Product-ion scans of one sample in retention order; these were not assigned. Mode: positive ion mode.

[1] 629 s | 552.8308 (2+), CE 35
Dominant | 552.830 / 524.370 / 506.359 / 184.073 / 104.107
Intermediate | 582.288 / 581.289 / 580.290 / 526.263 / 525.374 / 525.262 / 524.264 / 507.363 / 282.003 / 269.099 / 86.096
Minor | 543.825 / 341.305 / 314.030 / 285.094 / 267.084 / 259.001 / 240.099 / 149.621 / 149.611 / 125.000

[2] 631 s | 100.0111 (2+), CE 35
Dominant | 72.080 / 55.054 / 43.018
Intermediate | 83.085 / 82.065 / 77.041 / 72.044 / 70.065 / 58.065 / 56.049 / 44.049 / 44.013 / 42.034
Minor | 178.285 / 169.409 / 151.016 / 81.070 / 79.021 / 61.010 / 59.031 / 58.029 / 57.057 / 41.038

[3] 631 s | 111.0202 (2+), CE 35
Dominant | 116.962 / 100.011 / 88.503
Intermediate | 157.988 / 134.972 / 97.508 / 75.935 / 42.034
Minor | 58.932

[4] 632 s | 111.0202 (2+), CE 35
Dominant | 134.972 / 116.962 / 100.011 / 97.508 / 88.503 / 42.034
Intermediate | 157.988 / 75.935
Minor | 100.513 / 93.946 / 58.932

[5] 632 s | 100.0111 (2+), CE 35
Dominant | 60.044 / 59.060 / 55.054 / 43.018
Intermediate | 178.290 / 72.080 / 42.034
Minor | 58.065 / 44.049 / 44.013

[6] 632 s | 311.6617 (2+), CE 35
Dominant | 219.057 / 149.630 / 149.620 / 149.609 / 149.600 / 109.101 / 95.085
Intermediate | 240.099 / 237.111 / 201.046 / 178.287 / 149.638 / 149.591 / 149.581 / 149.096 / 137.096 / 123.116 / 123.080 / 121.101 / 113.059 / 111.080 / 107.085 / 104.107 / 97.065 / 86.096 / 83.085 / 81.069 / 69.070

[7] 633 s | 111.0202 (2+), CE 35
Dominant | 116.962 / 100.011 / 88.503
Intermediate | 157.988 / 134.972 / 97.508 / 75.935 / 42.034
Minor | 58.932

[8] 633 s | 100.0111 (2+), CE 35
Dominant | 60.044 / 59.060 / 55.054 / 43.018
Intermediate | 149.625 / 149.617 / 149.608 / 149.600 / 72.080 / 44.049 / 42.034
Minor | 149.633 / 56.049 / 44.013

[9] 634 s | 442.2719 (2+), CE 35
Dominant | 506.359 / 285.242
Intermediate | 582.288 / 581.288 / 580.289 / 525.262 / 507.363 / 442.273 / 360.171 / 304.144 / 291.130 / 286.246 / 259.001 / 240.099 / 184.073 / 109.101 / 104.107 / 95.085 / 86.096
Minor | 433.766 / 361.170 / 359.172 / 322.155 / 314.029 / 167.023 / 163.015 / 125.000 / 81.070

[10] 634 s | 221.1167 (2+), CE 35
Dominant | 221.117 / 180.102 / 175.111 / 163.111 / 161.132 / 161.096 / 150.099 / 149.631 / 149.621 / 149.611 / 149.601 / 149.592 / 123.080 / 121.101 / 119.085 / 105.070 / 95.085 / 91.054
Intermediate | 203.106 / 190.999 / 179.106 / 149.640 / 149.583 / 149.096 / 133.101 / 109.101 / 109.065 / 79.054

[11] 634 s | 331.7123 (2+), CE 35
Dominant | 315.028 / 314.029 / 291.148 / 259.001 / 256.024 / 240.099
Intermediate | 360.207 / 342.196 / 311.661 / 309.159 / 308.659 / 300.153 / 258.003 / 195.035 / 184.073 / 169.085 / 167.022 / 158.017 / 109.101 / 104.107 / 97.101 / 95.085 / 86.096 / 85.101 / 83.085 / 81.070 / 71.085 / 67.054

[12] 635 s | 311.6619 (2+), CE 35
Dominant | 219.056 / 123.080 / 109.101
Intermediate | 510.829 / 315.028 / 265.875 / 253.142 / 240.099 / 203.263 / 201.046 / 178.286 / 123.117 / 117.055 / 113.059 / 111.080 / 111.043 / 109.064 / 107.085 / 105.069 / 97.065 / 95.085 / 84.326 / 84.127 / 83.085 / 81.070 / 71.085 / 69.070 / 67.054

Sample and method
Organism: Homo sapiens
Acquired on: Thermo Orbitrap Fusion Lumos Tribrid
Material: bone marrow serum
Treatment: CD19 CAR T cell therapy
Clinical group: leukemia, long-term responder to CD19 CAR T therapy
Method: reversed-phase positive
Time: day 28 after CAR T infusion
Sample: sample source: Bone marrow serum
Data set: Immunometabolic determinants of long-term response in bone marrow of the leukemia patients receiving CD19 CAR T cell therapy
